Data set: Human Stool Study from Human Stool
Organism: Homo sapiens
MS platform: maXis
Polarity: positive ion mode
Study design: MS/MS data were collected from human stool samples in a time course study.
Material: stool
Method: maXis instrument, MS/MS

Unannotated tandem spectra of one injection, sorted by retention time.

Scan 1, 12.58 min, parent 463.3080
(121.104 | 19) / (135.117 | 13) / (136.118 | 13) / (149.098 | 21) / (171.117 | 13) / (197.095 | 12) / (204.116 | 12) / (205.126 | 12) / (206.081 | 12) / (214.122 | 15) / (233.227 | 15) / (244.028 | 12) / (261.228 | 20) / (279.235 | 25) / (301.063 | 13) / (327.231 | 23) / (367.283 | 15) / (389.272 | 30) / (389.318 | 13) / (390.270 | 21) / (402.315 | 14) / (463.307 | 100)

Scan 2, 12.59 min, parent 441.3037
(117.971 | 12) / (119.087 | 12) / (125.145 | 11) / (135.086 | 11) / (161.131 | 11) / (165.095 | 12) / (189.001 | 11) / (201.024 | 14) / (203.022 | 18) / (207.139 | 12) / (229.156 | 11) / (271.103 | 11) / (296.120 | 11) / (306.321 | 11) / (311.145 | 15) / (316.250 | 12) / (325.218 | 75) / (332.281 | 12) / (347.180 | 12) / (394.144 | 11) / (422.150 | 11) / (441.307 | 100)

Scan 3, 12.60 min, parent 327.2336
(95.084 | 11) / (98.966 | 10) / (107.061 | 10) / (113.953 | 10) / (122.069 | 10) / (130.083 | 10) / (175.084 | 11) / (183.026 | 10) / (192.890 | 10) / (199.003 | 10) / (204.043 | 12) / (212.887 | 10) / (228.905 | 11) / (229.108 | 12) / (230.864 | 12) / (241.869 | 10) / (245.889 | 11) / (253.142 | 10) / (254.142 | 10) / (255.138 | 12) / (284.304 | 11) / (327.232 | 100)

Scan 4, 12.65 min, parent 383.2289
(95.089 | 7) / (97.104 | 11) / (109.103 | 8) / (111.082 | 11) / (114.091 | 12) / (125.134 | 9) / (135.120 | 9) / (156.142 | 10) / (159.122 | 6) / (175.993 | 7) / (177.163 | 9) / (192.179 | 9) / (199.208 | 7) / (206.064 | 6) / (215.045 | 10) / (226.217 | 12) / (247.250 | 6) / (303.308 | 7) / (320.330 | 10) / (338.344 | 8) / (381.214 | 8) / (383.230 | 100)

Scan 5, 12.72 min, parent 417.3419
(121.104 | 14) / (125.093 | 14) / (133.101 | 12) / (135.118 | 11) / (147.119 | 27) / (148.998 | 11) / (151.076 | 39) / (159.121 | 15) / (161.135 | 55) / (163.120 | 9) / (173.133 | 9) / (255.215 | 96) / (256.217 | 27) / (257.219 | 16) / (273.226 | 100) / (274.202 | 10) / (274.229 | 14) / (275.238 | 10) / (285.253 | 12) / (318.180 | 10) / (374.130 | 11) / (417.339 | 15)

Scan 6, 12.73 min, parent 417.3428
(109.100 | 14) / (121.102 | 16) / (135.079 | 12) / (135.115 | 16) / (137.067 | 12) / (145.105 | 20) / (147.118 | 48) / (151.076 | 47) / (152.082 | 19) / (159.120 | 27) / (161.135 | 71) / (162.138 | 15) / (163.114 | 13) / (173.136 | 27) / (199.150 | 16) / (255.215 | 98) / (255.254 | 11) / (256.215 | 22) / (257.224 | 11) / (273.225 | 100) / (274.232 | 28) / (295.151 | 14)

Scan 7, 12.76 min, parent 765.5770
(149.136 | 6) / (161.136 | 4) / (201.168 | 3) / (215.181 | 7) / (221.155 | 5) / (245.159 | 4) / (275.204 | 4) / (309.259 | 9) / (310.264 | 4) / (319.251 | 4) / (337.255 | 9) / (338.259 | 4) / (339.274 | 6) / (355.267 | 51) / (356.272 | 9) / (357.284 | 100) / (358.287 | 25) / (373.280 | 12) / (374.276 | 5) / (713.556 | 6) / (729.555 | 10) / (730.567 | 5)

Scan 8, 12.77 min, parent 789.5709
(117.090 | 10) / (127.076 | 7) / (149.136 | 7) / (184.076 | 12) / (189.110 | 7) / (341.155 | 7) / (354.220 | 8) / (360.295 | 8) / (363.782 | 8) / (365.133 | 7) / (395.260 | 19) / (396.271 | 7) / (397.282 | 9) / (406.345 | 13) / (455.193 | 7) / (486.682 | 8) / (502.062 | 7) / (502.263 | 9) / (692.512 | 9) / (772.574 | 7) / (787.562 | 71) / (789.573 | 100)

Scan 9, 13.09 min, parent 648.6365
(124.081 | 4) / (240.236 | 4) / (252.267 | 6) / (253.281 | 4) / (264.271 | 100) / (265.272 | 13) / (266.289 | 4) / (282.281 | 17) / (283.286 | 4) / (301.156 | 4) / (308.150 | 4) / (325.066 | 5) / (331.270 | 4) / (343.147 | 4) / (366.372 | 4) / (367.305 | 4) / (412.934 | 4) / (420.869 | 4) / (612.610 | 5) / (630.635 | 15) / (631.621 | 4) / (645.494 | 4)

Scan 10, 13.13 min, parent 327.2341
(106.094 | 10) / (123.042 | 8) / (148.973 | 8) / (165.114 | 10) / (165.165 | 11) / (186.940 | 11) / (189.167 | 8) / (202.860 | 9) / (210.893 | 10) / (215.888 | 13) / (220.902 | 9) / (230.159 | 9) / (230.865 | 9) / (233.906 | 15) / (243.889 | 9) / (245.039 | 14) / (261.891 | 8) / (264.138 | 10) / (271.205 | 8) / (286.082 | 10) / (325.220 | 21) / (327.236 | 100)

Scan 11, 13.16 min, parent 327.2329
(62.969 | 9) / (84.885 | 8) / (95.091 | 9) / (110.109 | 8) / (116.969 | 8) / (147.055 | 8) / (153.123 | 10) / (159.189 | 8) / (166.091 | 12) / (171.115 | 9) / (182.115 | 8) / (186.221 | 8) / (210.879 | 13) / (215.892 | 14) / (235.905 | 11) / (238.885 | 8) / (254.951 | 9) / (285.121 | 8) / (285.188 | 8) / (309.181 | 9) / (325.221 | 14) / (327.235 | 100)

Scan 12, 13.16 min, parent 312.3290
(95.089 | 10) / (108.044 | 11) / (115.053 | 9) / (117.107 | 11) / (130.130 | 10) / (140.987 | 10) / (161.100 | 11) / (163.161 | 10) / (168.029 | 12) / (179.142 | 9) / (200.087 | 10) / (238.186 | 9) / (256.078 | 14) / (256.260 | 14) / (266.979 | 9) / (268.298 | 10) / (270.989 | 9) / (274.172 | 9) / (284.175 | 10) / (297.200 | 10) / (310.317 | 23) / (312.328 | 100)

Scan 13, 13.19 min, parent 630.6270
(149.047 | 14) / (209.032 | 15) / (223.065 | 51) / (224.069 | 21) / (225.043 | 29) / (281.057 | 29) / (282.055 | 18) / (285.008 | 23) / (286.011 | 20) / (287.013 | 16) / (299.065 | 52) / (300.063 | 21) / (301.065 | 18) / (341.046 | 19) / (355.075 | 100) / (356.077 | 31) / (357.072 | 49) / (359.035 | 38) / (361.032 | 15) / (371.106 | 26) / (373.105 | 22) / (628.465 | 14)

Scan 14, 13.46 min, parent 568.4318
(109.104 | 40) / (119.087 | 45) / (133.103 | 54) / (143.086 | 40) / (145.101 | 100) / (147.118 | 46) / (149.133 | 41) / (157.101 | 56) / (159.113 | 31) / (171.114 | 32) / (172.121 | 34) / (173.133 | 50) / (175.148 | 72) / (183.120 | 39) / (185.132 | 55) / (197.133 | 32) / (198.135 | 33) / (209.131 | 49) / (211.149 | 53) / (223.145 | 31) / (240.184 | 36) / (568.434 | 33)

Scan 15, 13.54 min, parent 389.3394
(93.036 | 8) / (107.089 | 7) / (118.972 | 8) / (121.030 | 6) / (145.106 | 6) / (148.972 | 6) / (149.024 | 100) / (150.022 | 7) / (151.022 | 6) / (167.031 | 11) / (173.082 | 6) / (184.892 | 6) / (191.148 | 7) / (207.031 | 7) / (241.195 | 8) / (248.206 | 6) / (285.224 | 7) / (308.178 | 8) / (326.364 | 7) / (331.222 | 7) / (387.241 | 7) / (389.338 | 6)

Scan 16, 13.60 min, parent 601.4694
(110.077 | 6) / (149.093 | 5) / (236.234 | 5) / (237.161 | 6) / (243.140 | 6) / (243.214 | 5) / (279.233 | 9) / (286.232 | 5) / (287.167 | 6) / (287.194 | 5) / (301.072 | 6) / (328.140 | 5) / (341.888 | 6) / (367.147 | 7) / (407.320 | 5) / (445.924 | 5) / (478.122 | 5) / (503.990 | 5) / (554.843 | 6) / (582.241 | 5) / (599.346 | 5) / (601.471 | 100)

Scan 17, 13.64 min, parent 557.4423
(97.869 | 5) / (113.023 | 6) / (137.051 | 5) / (146.049 | 6) / (148.073 | 6) / (154.093 | 6) / (158.067 | 6) / (261.122 | 7) / (282.825 | 6) / (315.093 | 5) / (328.107 | 5) / (372.270 | 6) / (392.069 | 6) / (410.218 | 6) / (420.373 | 6) / (459.726 | 6) / (495.295 | 6) / (527.895 | 6) / (536.537 | 5) / (554.366 | 7) / (555.400 | 6) / (557.445 | 100)

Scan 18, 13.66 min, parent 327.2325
(103.057 | 7) / (107.967 | 7) / (115.965 | 10) / (117.963 | 7) / (125.094 | 7) / (126.975 | 9) / (130.128 | 7) / (158.157 | 8) / (165.009 | 7) / (176.153 | 8) / (192.876 | 10) / (210.887 | 10) / (217.891 | 8) / (220.869 | 17) / (233.904 | 7) / (245.889 | 7) / (250.155 | 7) / (261.897 | 10) / (302.218 | 8) / (325.218 | 15) / (325.328 | 13) / (327.232 | 100)

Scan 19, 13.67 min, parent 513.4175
(163.115 | 4) / (168.921 | 3) / (181.083 | 4) / (184.885 | 4) / (186.136 | 3) / (195.060 | 3) / (197.150 | 4) / (209.124 | 3) / (258.325 | 4) / (281.160 | 5) / (283.276 | 3) / (284.275 | 3) / (291.866 | 4) / (293.297 | 4) / (317.196 | 4) / (344.163 | 3) / (350.316 | 3) / (371.161 | 3) / (428.733 | 4) / (452.502 | 4) / (511.369 | 6) / (513.418 | 100)

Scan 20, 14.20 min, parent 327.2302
(114.088 | 8) / (139.076 | 8) / (192.871 | 16) / (194.928 | 9) / (195.867 | 8) / (210.884 | 13) / (215.891 | 12) / (216.895 | 12) / (220.867 | 17) / (222.863 | 8) / (224.880 | 8) / (230.863 | 8) / (232.867 | 8) / (233.898 | 12) / (234.215 | 9) / (239.157 | 9) / (240.881 | 8) / (256.263 | 11) / (259.101 | 9) / (325.216 | 23) / (325.241 | 11) / (327.230 | 100)

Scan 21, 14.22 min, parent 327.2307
(115.964 | 10) / (116.968 | 9) / (124.081 | 10) / (164.067 | 10) / (165.108 | 10) / (176.086 | 10) / (194.865 | 15) / (203.896 | 9) / (205.879 | 9) / (213.059 | 10) / (220.866 | 14) / (221.986 | 9) / (230.144 | 10) / (231.863 | 10) / (233.895 | 21) / (238.882 | 17) / (240.871 | 10) / (243.881 | 13) / (245.883 | 12) / (251.913 | 9) / (261.906 | 12) / (327.230 | 100)

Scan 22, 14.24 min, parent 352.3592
(130.158 | 13) / (149.132 | 9) / (155.108 | 13) / (159.117 | 10) / (163.154 | 12) / (177.140 | 12) / (185.106 | 11) / (187.150 | 12) / (192.187 | 13) / (199.144 | 11) / (201.163 | 25) / (256.305 | 14) / (269.199 | 9) / (284.290 | 21) / (285.306 | 11) / (287.240 | 13) / (296.131 | 13) / (309.111 | 11) / (310.238 | 11) / (315.215 | 10) / (349.180 | 10) / (352.359 | 100)

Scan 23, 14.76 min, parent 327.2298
(98.964 | 14) / (158.968 | 14) / (166.100 | 13) / (170.058 | 11) / (192.867 | 20) / (202.868 | 18) / (211.889 | 19) / (212.878 | 12) / (217.885 | 18) / (222.899 | 11) / (228.912 | 11) / (230.033 | 13) / (230.867 | 11) / (233.900 | 28) / (234.896 | 13) / (235.894 | 17) / (245.883 | 12) / (251.906 | 14) / (253.902 | 11) / (263.888 | 11) / (325.207 | 19) / (327.231 | 100)

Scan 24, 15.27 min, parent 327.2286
(158.976 | 13) / (171.012 | 12) / (194.873 | 13) / (210.877 | 13) / (215.890 | 22) / (217.889 | 18) / (220.864 | 18) / (228.897 | 18) / (230.877 | 19) / (233.897 | 54) / (235.893 | 17) / (237.890 | 14) / (240.874 | 18) / (243.886 | 37) / (245.115 | 12) / (245.885 | 13) / (261.893 | 14) / (263.900 | 21) / (269.915 | 14) / (280.906 | 12) / (325.210 | 17) / (327.228 | 100)

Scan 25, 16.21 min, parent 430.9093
(90.977 | 23) / (127.037 | 7) / (157.001 | 6) / (158.962 | 100) / (159.973 | 10) / (160.973 | 6) / (184.887 | 8) / (226.911 | 6) / (226.949 | 72) / (226.986 | 12) / (228.953 | 10) / (240.903 | 7) / (268.075 | 9) / (287.068 | 5) / (287.122 | 7) / (289.062 | 5) / (292.964 | 6) / (293.033 | 6) / (321.306 | 5) / (322.851 | 6) / (429.312 | 7) / (429.345 | 14)

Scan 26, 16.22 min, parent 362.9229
(90.979 | 9) / (95.093 | 12) / (144.033 | 7) / (148.986 | 8) / (158.963 | 100) / (159.080 | 10) / (159.966 | 9) / (180.083 | 8) / (184.879 | 12) / (215.098 | 8) / (226.949 | 46) / (227.024 | 7) / (235.003 | 8) / (241.106 | 7) / (247.166 | 7) / (257.216 | 7) / (285.020 | 10) / (306.147 | 9) / (319.154 | 7) / (347.161 | 7) / (361.145 | 7) / (361.271 | 7)

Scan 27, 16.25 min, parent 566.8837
(133.078 | 7) / (155.086 | 8) / (158.962 | 62) / (166.086 | 8) / (176.971 | 10) / (178.112 | 6) / (221.133 | 7) / (226.948 | 100) / (226.981 | 8) / (227.955 | 10) / (228.956 | 9) / (230.141 | 7) / (260.889 | 7) / (282.259 | 7) / (284.319 | 8) / (310.303 | 7) / (371.196 | 6) / (500.782 | 7) / (543.273 | 6) / (549.075 | 7) / (563.529 | 6) / (565.361 | 6)

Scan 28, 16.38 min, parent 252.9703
(98.959 | 12) / (99.955 | 6) / (113.965 | 15) / (115.961 | 100) / (117.958 | 43) / (118.964 | 9) / (119.955 | 19) / (133.969 | 24) / (135.972 | 6) / (147.021 | 6) / (149.951 | 6) / (150.973 | 6) / (172.927 | 6) / (186.024 | 6) / (190.870 | 15) / (191.959 | 7) / (200.863 | 9) / (204.887 | 9) / (208.883 | 16) / (213.881 | 9) / (225.865 | 7) / (231.899 | 8)

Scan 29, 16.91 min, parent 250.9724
(98.010 | 13) / (113.961 | 24) / (115.959 | 100) / (117.961 | 13) / (128.875 | 14) / (132.058 | 13) / (132.994 | 14) / (133.969 | 67) / (135.972 | 12) / (145.874 | 13) / (159.970 | 15) / (168.933 | 15) / (174.994 | 13) / (179.884 | 15) / (179.909 | 15) / (184.856 | 15) / (184.933 | 20) / (189.917 | 16) / (192.959 | 15) / (202.911 | 14) / (209.945 | 14) / (214.941 | 13)

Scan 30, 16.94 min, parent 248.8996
(113.964 | 22) / (115.958 | 100) / (131.000 | 9) / (131.980 | 12) / (133.968 | 18) / (145.112 | 11) / (149.867 | 9) / (167.915 | 10) / (180.934 | 9) / (183.922 | 9) / (184.953 | 9) / (185.869 | 11) / (190.871 | 9) / (197.863 | 9) / (201.864 | 9) / (204.980 | 10) / (208.950 | 9) / (213.926 | 10) / (216.905 | 9) / (219.878 | 10) / (224.918 | 13) / (243.869 | 9)
